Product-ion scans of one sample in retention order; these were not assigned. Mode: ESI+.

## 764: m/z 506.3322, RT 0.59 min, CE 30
88.1119 100
97.0645 44
99.0439 54
422.4633 32
424.2006 34

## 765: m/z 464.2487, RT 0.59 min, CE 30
59.0601 71
88.1117 100
102.1279 97
184.8876 68

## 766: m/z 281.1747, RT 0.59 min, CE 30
104.9923 100
123.0794 41
141.7073 40

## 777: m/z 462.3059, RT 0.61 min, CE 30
88.1119 71
97.0647 39
99.0438 36
102.1277 65
109.1015 29
113.0596 47
119.0854 100
120.0883 75
192.8071 33
286.8320 30
375.7864 30

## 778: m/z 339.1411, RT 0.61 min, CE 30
139.1269 76
149.1333 71
168.1049 82
189.7842 91
339.1363 100

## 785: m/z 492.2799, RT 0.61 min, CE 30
88.1121 45
97.0649 49
99.0437 33
363.1725 100
419.2347 65
433.2516 27

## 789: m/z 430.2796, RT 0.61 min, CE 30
87.0440 53
88.1120 100
143.8188 26
214.8151 27
369.3337 30

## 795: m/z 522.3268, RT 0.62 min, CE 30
62.4741 50
70.2247 44
89.0596 100
128.6940 47
134.0889 47
165.1483 51
184.2888 44

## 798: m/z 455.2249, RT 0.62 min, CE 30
100.4694 100
198.4874 98

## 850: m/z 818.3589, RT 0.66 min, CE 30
86.0963 4
113.0594 100
133.0661 5
173.0961 15
184.0733 26
305.1544 6
379.0468 4
529.7446 3

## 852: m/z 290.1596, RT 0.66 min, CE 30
60.0807 18
88.1122 13
101.0591 12
102.1277 34
106.0865 12
113.0595 10
114.0906 18
118.1221 14
148.0023 11
152.2013 12
159.0653 40
169.0857 32
226.1208 18
227.1269 15
290.1628 100

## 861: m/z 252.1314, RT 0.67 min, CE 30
140.9251 5
252.1317 100

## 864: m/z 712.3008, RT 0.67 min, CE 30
75.9950 3
86.0965 3
90.0850 3
119.0864 3
136.0615 100
145.0318 5
156.0267 2
184.0738 7
209.0601 14
242.9551 3
269.1506 3
270.3039 3
298.0965 37
579.7442 3

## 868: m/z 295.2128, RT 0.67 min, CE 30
95.0851 10
133.0648 34
149.0237 31
155.1188 11
210.8745 9
295.2124 100

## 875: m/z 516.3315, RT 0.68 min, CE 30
60.0807 2
101.1073 2
102.1275 100
103.1227 3

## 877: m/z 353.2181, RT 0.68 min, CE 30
60.0807 13
77.1061 10
123.1172 10
196.0715 35
213.0983 40
246.8248 10
253.1289 100
353.2171 93

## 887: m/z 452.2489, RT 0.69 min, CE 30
66.8934 33
280.2639 64
298.2010 100
305.8235 30

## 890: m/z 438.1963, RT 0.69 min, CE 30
88.9222 1
111.0770 1
132.9470 1
266.2468 9
384.8686 2
438.1924 100

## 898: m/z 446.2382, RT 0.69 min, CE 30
60.0808 100
89.0597 38
102.0912 76
102.1278 98
113.0598 31
119.0860 61
217.1385 28
226.9009 32
446.2368 56

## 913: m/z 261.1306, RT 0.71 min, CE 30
67.9299 2
81.9949 2
86.9222 2
96.9218 6
155.1641 2
179.1186 2
261.1326 100

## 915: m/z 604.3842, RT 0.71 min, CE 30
76.0599 16
86.0960 26
125.8403 16
155.1438 25
190.1800 100
227.1758 31
273.7005 17

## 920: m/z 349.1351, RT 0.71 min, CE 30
60.0808 15
69.7815 5
79.2256 5
239.4434 4
297.6104 7
349.1341 100

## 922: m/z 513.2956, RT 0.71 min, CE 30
99.0915 100
100.1118 24
119.0854 3

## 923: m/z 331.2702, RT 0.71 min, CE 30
60.0807 37
102.1276 100

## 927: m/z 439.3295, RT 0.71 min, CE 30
161.0643 87
185.0664 77
318.0657 100
387.0294 89

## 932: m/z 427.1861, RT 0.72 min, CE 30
120.0806 100
166.0869 17
181.0843 8
268.1163 16

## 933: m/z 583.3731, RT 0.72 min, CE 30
169.1330 66
169.1697 100
176.7954 10
316.7717 10

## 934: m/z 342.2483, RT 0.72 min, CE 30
58.0531 11
60.0807 100
96.9216 13
107.0105 12

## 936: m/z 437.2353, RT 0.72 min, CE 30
303.1204 100

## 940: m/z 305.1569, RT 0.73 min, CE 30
54.7690 1
82.4904 1
102.1844 1
137.7298 1
174.0390 1
275.6221 1
305.1591 100

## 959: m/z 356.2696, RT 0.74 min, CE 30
60.0808 12
84.0809 7
102.0914 6
184.1694 100
192.0394 12
241.9451 5
356.2704 19

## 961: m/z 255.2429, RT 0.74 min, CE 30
104.9922 7
109.1007 9
123.0805 7
155.1183 7
237.1956 9
238.2167 8
255.2437 100

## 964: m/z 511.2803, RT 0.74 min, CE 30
56.9513 8
97.0758 100
347.2789 7

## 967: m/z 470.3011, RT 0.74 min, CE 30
52.9094 45
81.1016 42
84.0807 99
99.1065 48
166.1595 64
298.2023 100
318.9355 47

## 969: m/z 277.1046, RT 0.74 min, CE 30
79.0289 11
118.1224 27
149.0231 23
181.2128 10
277.1065 100

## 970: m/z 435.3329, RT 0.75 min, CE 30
60.0807 14
120.0894 12
330.1250 8
376.2594 100

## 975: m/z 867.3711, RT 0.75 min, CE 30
184.0739 3
453.1673 100
453.2502 2
454.1707 6

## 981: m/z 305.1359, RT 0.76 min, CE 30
130.9960 2
189.0771 2
305.1376 100

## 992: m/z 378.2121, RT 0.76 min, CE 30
57.0333 38
60.0809 44
99.0435 43
99.0806 38
205.2193 45
296.1583 100
378.2173 53

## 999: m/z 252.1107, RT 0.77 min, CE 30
60.0806 93
116.8605 98
121.0642 100

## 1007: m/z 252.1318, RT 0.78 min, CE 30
59.0491 1
60.0807 1
72.0805 1
84.0807 1
89.0596 1
112.1118 1
121.0643 1
193.0949 1
220.0999 1
234.1934 1
234.2246 2
252.1319 100

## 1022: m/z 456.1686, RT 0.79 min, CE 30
102.0915 45
184.1697 28
330.7986 20
456.1709 100

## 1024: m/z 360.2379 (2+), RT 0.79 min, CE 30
102.0911 41
123.1165 19
140.1433 8
171.1253 6
202.1073 15
212.1644 11
220.1185 7
233.1310 5
284.1853 5
312.7144 28
313.2179 8
341.2419 9
362.2413 9
362.7589 100
363.2616 39
541.3475 22
542.3486 7
585.3732 10

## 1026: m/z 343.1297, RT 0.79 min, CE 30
116.0705 13
172.1453 19
198.1241 31
201.1600 25
260.1484 14
284.1613 12
301.0931 12
343.1298 100

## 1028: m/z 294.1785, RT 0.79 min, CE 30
88.1122 18
149.0235 20
172.0147 13
180.1375 18
294.1794 100

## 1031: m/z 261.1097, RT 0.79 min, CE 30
67.9736 45
86.9834 48
102.0907 77
104.9922 100
132.1386 53
249.1739 50

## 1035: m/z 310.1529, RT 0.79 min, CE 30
60.0807 16
88.1119 100
101.0596 15
161.0690 13

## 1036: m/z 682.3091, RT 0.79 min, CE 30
86.0964 48
120.0808 37
184.0735 100
443.2411 33

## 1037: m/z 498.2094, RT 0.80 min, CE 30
83.0605 38
180.1025 37
184.1698 100
214.9881 30

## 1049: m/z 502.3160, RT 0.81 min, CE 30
87.0914 2
88.1119 100
119.0854 2
129.0547 3

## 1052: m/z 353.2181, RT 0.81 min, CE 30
61.0571 6
196.0722 28
213.0993 44
253.1289 87
353.2189 100

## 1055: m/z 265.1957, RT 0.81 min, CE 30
60.0810 35
102.0913 61
123.1164 23
143.9699 25
265.1924 100

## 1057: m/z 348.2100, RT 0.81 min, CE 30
84.0813 3
184.1484 4
184.1694 100
185.1728 6
348.2120 14

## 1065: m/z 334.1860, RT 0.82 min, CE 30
60.0807 79
79.0862 44
97.0647 52
113.0591 48
180.0887 70
243.1341 56
334.1885 100

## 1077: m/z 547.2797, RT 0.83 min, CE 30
133.0758 100

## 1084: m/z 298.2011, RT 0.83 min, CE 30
99.0435 35
123.1163 59
136.0614 57
167.1437 100
198.1231 54
242.1375 53
280.2614 41
298.2033 90

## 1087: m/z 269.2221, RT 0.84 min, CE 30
95.0856 29
109.1011 41
111.0803 42
123.0807 61
123.1175 62
126.0912 100
128.0707 38
139.1119 52
153.0916 41
165.0907 40
168.1385 59
179.1056 30
233.1530 30
269.2237 88

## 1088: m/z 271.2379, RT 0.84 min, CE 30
58.0652 84
95.0853 27
109.1008 47
113.0598 26
123.1171 68
126.1283 27
127.0752 59
127.1122 81
135.1177 40
195.7702 25
235.1732 24
253.1441 27
253.2318 34
271.2415 100

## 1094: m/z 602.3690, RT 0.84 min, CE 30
86.0958 27
119.0858 65
153.1279 100
171.1382 95
490.6573 26

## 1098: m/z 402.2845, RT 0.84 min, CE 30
52.0401 25
86.0957 27
88.1120 30
167.0499 27
263.2152 26
402.2850 100

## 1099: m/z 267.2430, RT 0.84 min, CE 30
59.0488 46
60.0807 100
89.0596 88
113.0594 30
133.0856 37
137.0961 32
250.2193 30
251.1853 45
267.2459 97

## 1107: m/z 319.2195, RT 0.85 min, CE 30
55.1758 55
57.4271 61
64.5119 52
74.1286 60
74.4874 53
131.8972 57
133.6334 52
319.2235 100

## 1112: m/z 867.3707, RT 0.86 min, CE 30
124.8791 3
184.0736 10
260.2265 2
283.3414 3
313.1205 2
318.2184 2
437.1961 3
453.0847 3
453.1671 100
454.1708 3
765.7839 2

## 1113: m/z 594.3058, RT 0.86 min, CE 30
183.0915 100
184.0948 3

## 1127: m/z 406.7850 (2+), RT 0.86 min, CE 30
102.0909 62
123.1165 16
131.2607 5
146.1175 28
163.0269 5
202.1070 9
256.1928 6
336.7183 8
356.7397 14
406.7846 100
430.1842 6
629.4035 38
630.4058 19
746.4744 6

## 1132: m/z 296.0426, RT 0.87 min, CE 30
149.0232 20
170.1277 20
207.1350 19
213.0981 100
214.1006 27

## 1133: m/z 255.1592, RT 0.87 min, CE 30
83.0856 42
95.0854 70
107.0857 67
109.1011 63
111.0434 41
111.0806 49
121.1011 89
123.0804 43
123.1163 70
125.0960 90
127.1118 100
135.1173 70
139.1110 64
143.1067 55
153.1276 51
177.1637 52
195.1382 89
237.1876 64

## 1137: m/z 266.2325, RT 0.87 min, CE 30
56.0268 5
60.0807 100
95.0853 5
172.1650 5
225.1335 4
248.2014 12
249.1497 5

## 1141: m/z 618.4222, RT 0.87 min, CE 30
86.0965 52
136.0642 15
159.0654 17
184.1695 20
199.1809 35
204.1710 60
205.0791 100
227.1760 79
233.1656 39
261.1606 35
279.1703 21
404.1917 19

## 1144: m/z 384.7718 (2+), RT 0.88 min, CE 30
81.0698 4
102.0911 100
103.0943 4
123.1166 20
128.1067 5
184.1695 4
193.1386 3
202.1068 9
234.1778 8
234.6790 3
284.1851 8
302.1958 3
334.7258 4
384.7719 73
402.2098 4
585.3740 50
586.3779 14
707.4869 4

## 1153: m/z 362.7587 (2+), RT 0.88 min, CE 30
88.1122 14
97.0645 16
99.0439 13
102.0909 62
123.1170 25
149.0747 21
155.0699 76
156.1022 30
184.1701 12
202.1080 21
212.1640 19
220.1189 19
233.1307 47
312.7136 16
345.1877 41
362.7593 100
541.3503 26
585.3773 14

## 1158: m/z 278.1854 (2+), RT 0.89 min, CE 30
85.4836 39
97.0650 45
115.0758 100
123.1158 41
125.0591 37
149.0235 86
178.1435 38
247.5753 35
258.1699 44
352.1362 35

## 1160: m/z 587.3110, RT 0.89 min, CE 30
173.1072 100
174.1115 3

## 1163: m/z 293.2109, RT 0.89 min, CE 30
101.0596 76
120.0805 83
137.0954 44
137.9228 40
151.1123 48
275.1656 39
293.2120 100

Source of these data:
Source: Caenorhabditis elegans
MS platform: Thermo Orbitrap ID-X Tribrid
Run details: medium: NGM plates with OP50, 51 mM NaCl; method: positive mode lipidomics, C18; time: day 1 adult; material: whole worms (day 1 adults); genotype: wild type; sample source: C.Elegans tissue
Title: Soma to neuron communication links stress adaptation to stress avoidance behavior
